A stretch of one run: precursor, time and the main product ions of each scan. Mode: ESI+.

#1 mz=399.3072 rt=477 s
103.0399 4
147.1187 4
149.1315 4
162.1396 3
170.0836 4
186.1157 3
311.2881 4
318.0724 3
397.3057 4
399.3080 100

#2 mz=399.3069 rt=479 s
95.0898 5
133.1034 5
175.0342 5
190.0959 4
283.2552 5
311.1615 4
315.1884 8
330.1422 4
333.0126 5
399.3059 100

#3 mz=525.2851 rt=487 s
111.1180 9
156.8128 8
158.0748 8
177.0412 9
195.0750 8
301.1413 8
327.2256 9
369.2810 11
455.3043 8
525.2847 100

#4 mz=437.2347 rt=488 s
107.0860 7
117.0669 8
119.0901 11
143.9595 7
151.0715 8
162.9993 7
218.1028 7
303.1120 8
435.2094 10
437.2343 100

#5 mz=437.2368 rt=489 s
99.9657 7
101.0638 7
111.1181 7
119.0843 11
201.0870 7
282.0706 7
321.1389 8
341.2390 7
343.2665 7
437.2336 100

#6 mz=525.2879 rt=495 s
113.0353 7
132.9431 6
158.0101 7
257.9422 8
297.2806 6
301.1386 8
327.6987 7
396.7701 7
478.2669 7
525.2877 100

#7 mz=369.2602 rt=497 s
72.9967 14
99.0814 12
107.0862 11
117.0670 10
211.1635 13
220.8801 11
283.2574 12
322.3123 12
329.2114 12
369.2623 100

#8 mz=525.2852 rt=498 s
87.0432 7
181.0016 7
197.1295 7
249.2155 7
301.1341 8
305.2411 8
385.7960 8
523.2672 7
523.3160 7
525.2881 100

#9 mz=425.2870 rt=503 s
87.0599 4
97.0656 4
100.9661 4
109.1033 3
132.0804 3
143.0833 3
189.0025 5
189.0195 5
191.0016 5
425.2876 100

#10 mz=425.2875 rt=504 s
81.0700 11
91.0571 8
123.1180 9
158.1000 9
170.9947 10
173.0138 10
191.0000 12
207.1359 12
213.0596 10
425.2849 100

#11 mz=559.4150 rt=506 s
109.0658 4
116.0754 4
255.0799 4
279.1904 4
315.2036 4
403.2221 4
466.1462 5
556.3668 4
557.4070 6
559.4147 100

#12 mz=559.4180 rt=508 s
223.1104 9
233.8878 9
254.1012 12
301.1316 12
315.2250 8
417.3586 8
476.8291 10
557.3977 14
557.4340 9
559.4133 100

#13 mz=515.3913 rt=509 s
97.1009 3
155.0309 3
156.9425 3
172.0969 5
181.0685 3
185.0570 3
222.0724 3
250.9476 4
291.9342 3
515.3905 100

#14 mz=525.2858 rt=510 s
95.0904 7
99.0656 8
105.0757 7
183.0398 7
301.1393 9
394.7059 6
465.1985 8
522.5942 11
523.3211 7
525.2863 100

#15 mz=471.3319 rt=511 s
99.0991 4
170.1069 4
172.0960 12
172.9524 5
186.1121 7
256.0777 4
354.9495 4
397.2845 5
427.2125 4
471.3329 100

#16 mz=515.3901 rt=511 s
162.9124 5
176.9964 5
254.1442 5
256.0777 5
297.2460 5
377.2283 5
421.2943 6
471.4096 6
512.3793 5
515.3919 100

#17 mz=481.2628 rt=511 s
172.0980 14
195.1278 6
253.1090 5
299.1293 8
433.2922 5
461.4231 13
462.4350 7
463.7971 5
479.4408 6
481.2615 100

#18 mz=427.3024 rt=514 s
101.0639 4
121.9716 6
124.9377 6
140.0700 4
161.1338 5
212.0844 6
231.0660 4
278.8020 4
371.2474 6
427.3026 100

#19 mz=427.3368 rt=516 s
87.0431 4
117.0691 3
173.1407 3
185.0055 3
236.8732 3
294.0810 3
371.1727 3
387.2668 3
425.2864 5
427.3372 100

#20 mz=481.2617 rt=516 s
106.0846 7
139.1141 7
149.1354 6
159.1189 6
325.2128 6
421.2413 6
421.3596 7
435.2647 6
461.4226 15
481.2615 100

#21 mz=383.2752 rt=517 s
87.0858 9
91.0591 8
95.0861 17
109.0999 13
117.0692 8
121.0972 8
173.0989 8
186.0696 8
381.2870 8
383.2766 100

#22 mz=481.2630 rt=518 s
81.0754 6
90.0810 5
90.9737 6
171.0104 6
172.1011 6
377.2155 6
417.2528 7
435.2666 9
461.4239 9
481.2630 100

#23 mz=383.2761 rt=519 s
97.0657 13
141.0883 12
169.1207 12
173.0153 16
206.1018 12
214.2499 19
215.2513 13
307.2646 12
361.1523 13
383.2749 100

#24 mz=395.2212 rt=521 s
116.9719 56
131.0016 78
170.9958 43
173.0118 35
174.9885 100
176.9906 41
185.0122 40
189.0066 43
331.1773 43
393.2114 69

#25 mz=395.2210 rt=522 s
116.9768 21
173.0043 24
174.9908 36
176.9900 23
184.9918 19
185.0095 23
189.0087 30
313.1633 21
379.3111 24
393.2082 100

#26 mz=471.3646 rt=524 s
109.0989 6
158.0850 6
172.0975 11
240.0858 8
285.8223 6
371.1783 8
469.2083 6
469.2643 10
469.3446 11
471.3647 100

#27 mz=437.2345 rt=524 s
91.0552 6
93.0750 8
95.0852 9
111.0825 6
140.0713 6
185.0628 7
214.1520 7
291.2653 7
392.2845 7
437.2342 100

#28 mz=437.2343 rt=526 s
91.0628 7
101.0619 5
104.9941 6
123.0827 5
187.0470 6
224.0226 5
388.3259 6
435.2206 12
435.3216 7
437.2333 100

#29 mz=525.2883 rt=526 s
90.9775 7
138.9547 7
172.0947 7
265.1492 8
301.1383 10
317.0839 7
445.2638 8
508.1675 8
523.7217 8
525.2863 100

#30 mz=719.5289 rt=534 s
145.1187 3
319.2577 3
360.3179 4
381.2937 4
437.2033 5
465.2543 3
523.4741 3
715.9589 3
717.5242 4
719.5291 100

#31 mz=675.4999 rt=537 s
121.0622 3
140.0816 3
252.8720 2
267.1274 2
401.1253 2
433.1724 4
525.5021 3
672.0287 3
673.4410 2
675.5004 100

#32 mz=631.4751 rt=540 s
116.0733 3
172.1024 3
262.2763 3
264.1209 3
347.2841 4
585.3560 3
629.2404 3
629.3743 4
629.4523 3
631.4716 100

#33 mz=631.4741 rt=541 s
115.0562 2
261.1413 2
284.8118 2
325.2810 2
407.3039 2
561.3777 2
585.4269 3
629.3876 2
629.4361 3
631.4740 100

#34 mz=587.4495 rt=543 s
90.9756 2
107.0862 2
184.8893 2
293.2125 2
499.2852 2
584.2862 3
585.2963 2
585.4168 4
585.4785 3
587.4474 100

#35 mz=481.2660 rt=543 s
97.0499 8
123.1158 10
172.0974 11
189.0916 7
254.0961 10
432.2132 6
433.3312 6
461.4309 9
479.2463 7
481.2604 100

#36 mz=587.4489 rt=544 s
81.0683 2
136.1224 2
143.0952 2
164.8490 2
172.1039 2
232.1460 2
335.2220 2
478.2624 2
512.0153 2
587.4468 100

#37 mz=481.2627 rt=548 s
108.0841 7
225.1450 6
375.2490 5
432.3578 6
437.2072 8
437.3735 6
441.0938 6
441.2943 6
441.3443 6
481.2621 100

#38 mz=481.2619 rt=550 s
79.0530 6
172.0939 8
184.8891 7
189.0121 8
200.0875 6
443.3004 6
461.4226 8
479.2493 6
479.3372 8
481.2588 100

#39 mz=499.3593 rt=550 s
96.8678 4
137.0119 5
153.0018 3
172.0995 5
273.2108 4
438.2340 5
457.3563 5
497.2524 5
497.3863 6
499.3591 100

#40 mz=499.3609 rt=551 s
97.0303 44
137.1307 45
172.0938 100
184.8882 37
185.8852 74
186.1118 48
211.1547 37
330.9591 39
454.4735 43
497.3599 61

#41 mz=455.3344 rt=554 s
168.1474 7
172.0967 11
184.8848 10
187.1503 8
258.1495 7
369.2812 9
452.4714 7
453.2404 7
453.3107 9
455.3335 100

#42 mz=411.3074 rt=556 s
87.0432 9
99.0774 9
101.0639 8
111.0469 8
113.0606 8
137.1005 13
153.0547 8
246.1147 8
392.1902 9
411.3087 100

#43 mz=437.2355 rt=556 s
133.0989 8
135.1160 7
180.9989 8
184.8954 6
258.1273 7
394.4451 6
434.3292 16
435.2316 7
435.3039 10
437.2356 100

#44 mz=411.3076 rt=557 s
151.1107 12
214.2506 13
242.2801 11
363.1835 10
363.2267 10
367.3739 11
390.2164 9
391.1895 11
409.3540 10
411.3065 100

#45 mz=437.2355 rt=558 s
135.1142 10
159.0838 6
164.1734 6
169.1568 5
187.1177 7
200.1355 7
202.1074 9
356.4042 5
391.2420 8
437.2338 100

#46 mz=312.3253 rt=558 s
102.0925 9
109.0991 17
116.1069 8
130.1184 14
145.0995 9
169.0146 10
179.0705 10
182.1802 9
239.0811 14
312.3244 100

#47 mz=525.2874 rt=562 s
184.8894 7
354.3733 5
387.2494 6
430.3392 5
479.3962 5
522.6005 11
523.2687 5
523.3469 7
523.4177 9
525.2871 100

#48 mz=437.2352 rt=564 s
87.0431 6
139.0789 6
158.0800 6
170.2003 6
178.9375 6
182.1184 6
284.3020 8
389.3152 6
389.3451 7
437.2334 100

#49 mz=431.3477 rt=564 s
89.0599 19
159.0161 15
180.1014 14
214.9886 22
229.0020 17
251.0459 37
385.3095 26
387.3163 23
429.3059 20
431.3481 100

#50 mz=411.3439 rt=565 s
123.1236 7
124.1191 7
126.1023 8
139.0997 7
159.0887 11
163.1534 8
255.1464 7
391.1852 8
409.2607 8
411.3446 100

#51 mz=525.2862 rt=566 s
138.1404 5
157.0992 6
276.9329 6
424.4129 6
441.7950 7
479.3211 6
522.5921 8
523.3315 6
523.5762 7
525.2858 100

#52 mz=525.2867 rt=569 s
106.0765 5
148.9850 5
344.7588 5
481.3015 8
481.3805 8
495.8250 6
522.5939 9
523.3841 6
523.5946 6
525.2891 100

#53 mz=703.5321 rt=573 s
130.0889 5
243.0778 4
302.0184 4
333.0852 4
435.1519 5
479.3494 4
509.9433 4
579.4026 4
701.5167 11
703.5320 100

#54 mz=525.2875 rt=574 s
100.0810 7
107.0881 5
184.8899 5
190.9107 6
289.3245 5
459.4220 6
481.3794 9
482.2852 7
523.4024 8
525.2885 100

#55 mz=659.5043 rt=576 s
172.0971 3
295.1829 2
390.2632 2
393.2848 3
399.3115 2
431.3564 3
649.7992 3
657.4823 5
657.5364 4
659.5057 100

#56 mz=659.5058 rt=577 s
111.0825 3
125.0666 5
165.9227 4
180.1308 3
182.8999 4
336.9602 3
612.5488 3
656.5178 4
657.4901 7
659.5054 100

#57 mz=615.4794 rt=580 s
82.9946 3
173.0988 3
174.0836 2
431.3209 3
459.1598 2
511.2282 3
592.5970 2
613.3375 10
613.4613 12
615.4792 100

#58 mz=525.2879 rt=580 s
93.0712 7
119.0866 8
245.2304 7
293.1784 7
303.0004 6
323.0370 7
441.8012 6
481.2745 7
522.5882 10
525.2851 100

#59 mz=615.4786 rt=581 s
249.1399 2
284.8182 2
327.1549 2
442.1879 2
447.2770 2
525.4836 2
571.4557 3
613.3365 4
613.4658 9
615.4799 100

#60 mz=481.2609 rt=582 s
116.0518 5
118.9716 6
123.1177 5
189.1734 5
236.0906 5
375.3835 5
462.4324 6
479.2450 10
479.3694 5
481.2628 100

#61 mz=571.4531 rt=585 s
225.0890 2
226.0892 2
341.2135 2
441.3149 4
447.4369 2
461.7575 2
569.3168 17
569.3860 4
569.4391 5
571.4525 100

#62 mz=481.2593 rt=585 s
97.1020 5
99.0450 5
137.0958 5
141.0881 5
161.1322 5
172.0946 8
207.1713 6
441.2952 8
479.3322 6
481.2624 100

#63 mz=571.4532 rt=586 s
229.1633 2
275.2026 2
503.8483 2
517.3682 2
527.4366 3
528.3998 2
555.2530 2
569.3123 13
569.4451 5
571.4550 100

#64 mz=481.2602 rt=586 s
81.0737 5
93.0751 6
129.0707 5
172.1013 5
181.0872 5
315.1620 5
435.8741 5
443.7446 5
479.4412 6
481.2609 100

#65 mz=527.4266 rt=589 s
141.0576 3
154.9641 3
190.9047 4
257.1351 5
323.3338 4
449.3946 3
483.4190 6
525.2871 48
525.4216 3
527.4274 100

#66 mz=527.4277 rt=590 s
97.1049 2
184.8948 2
190.9017 4
190.9385 2
253.8974 2
387.2187 2
517.4680 2
525.2859 23
525.4117 7
527.4282 100

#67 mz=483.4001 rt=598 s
87.0440 4
126.1092 4
172.0958 8
254.1031 5
315.1914 4
441.2985 10
481.2607 73
481.3112 6
481.3902 6
483.4005 100

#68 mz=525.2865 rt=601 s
95.0860 8
109.0970 11
135.1269 8
165.0992 7
173.0988 7
251.1080 10
459.8013 9
483.4121 9
523.4224 11
525.2877 100

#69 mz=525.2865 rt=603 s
81.0737 10
123.1423 8
124.1259 8
163.1181 9
428.3127 8
478.4841 7
481.3848 11
491.3222 7
523.2718 12
525.2870 100

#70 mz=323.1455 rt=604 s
123.0761 27
139.1125 37
202.8701 26
248.0157 25
251.1239 22
260.0136 41
278.0214 47
290.0201 28
308.0309 100
323.1447 100

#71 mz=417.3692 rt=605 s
87.0450 13
119.0864 17
149.0225 37
150.0325 13
251.0860 13
329.1715 13
352.2769 16
415.3020 17
415.3604 16
417.3684 100

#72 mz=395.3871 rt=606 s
85.0683 14
85.1086 13
109.1032 22
110.1021 17
123.1180 13
134.0983 100
210.9671 13
322.2519 28
380.3103 13
393.2079 88

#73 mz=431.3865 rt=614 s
111.1140 15
149.0190 14
177.1235 24
205.1297 15
208.1242 16
264.1890 15
390.3619 15
393.3287 14
429.3660 18
431.3811 100

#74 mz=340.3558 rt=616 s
98.1024 16
102.0937 18
130.1270 13
199.1441 12
213.1613 13
229.0821 14
304.7053 14
338.2386 13
338.3374 20
340.3557 100

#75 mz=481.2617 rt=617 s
81.0737 11
93.0732 13
95.0834 10
109.0991 13
172.0950 12
173.1330 10
221.1994 10
447.4217 17
479.2448 16
481.2628 100

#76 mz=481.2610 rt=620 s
83.0871 7
87.0451 7
99.0478 7
111.1140 6
123.1191 6
147.1158 6
147.1372 6
172.0976 7
263.2078 6
481.2613 100

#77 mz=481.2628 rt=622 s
120.9224 8
145.0637 7
163.1512 7
179.1877 7
211.1983 7
263.2078 7
461.4286 10
479.2520 10
479.2654 10
481.2610 100

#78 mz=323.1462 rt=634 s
172.0994 33
220.8655 20
230.0019 19
251.1253 44
251.9116 21
260.0119 32
278.0195 28
290.0228 39
308.0340 45
323.1454 100

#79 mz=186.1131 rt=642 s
98.9641 26
99.9700 12
100.9566 11
101.0612 10
116.9723 100
118.9680 51
119.9754 12
126.9685 31
128.9650 17
129.9714 11

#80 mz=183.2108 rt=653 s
84.9464 7
93.0617 7
97.9785 6
98.9626 35
99.9710 16
101.0568 12
114.9543 15
116.9727 100
117.9803 8
126.9677 39

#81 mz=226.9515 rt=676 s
98.9631 17
116.9714 100
117.9801 27
118.9695 26
119.9761 22
120.9460 14
133.9738 24
143.9562 23
161.9697 14
167.0945 15

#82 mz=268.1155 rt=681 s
98.9646 15
101.0603 100
102.0595 21
117.9849 14
121.0731 13
130.0866 14
157.0195 15
172.0996 30
186.1101 65
196.8643 14

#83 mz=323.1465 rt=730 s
87.0451 29
172.0960 35
243.8812 29
251.1231 67
254.0977 33
278.0196 25
290.0217 25
308.0314 64
321.2186 19
323.1454 100

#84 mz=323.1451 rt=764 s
172.0969 34
215.8886 17
227.9823 15
251.1223 21
254.0991 15
260.0139 15
278.0201 19
290.0189 20
308.0300 38
323.1464 100

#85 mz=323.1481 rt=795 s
172.0989 36
173.0982 20
186.1102 17
233.9028 18
238.8850 21
245.9973 30
251.1231 36
278.0241 20
308.0334 41
323.1469 100

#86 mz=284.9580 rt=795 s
182.0958 33
192.8737 29
194.8749 28
210.8864 100
220.8675 31
228.8933 58
230.8899 45
233.8969 37
238.8807 29
240.8782 43

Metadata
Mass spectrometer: maXis
Run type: blank
Title: Cave Bacteria Metabolic Profiling
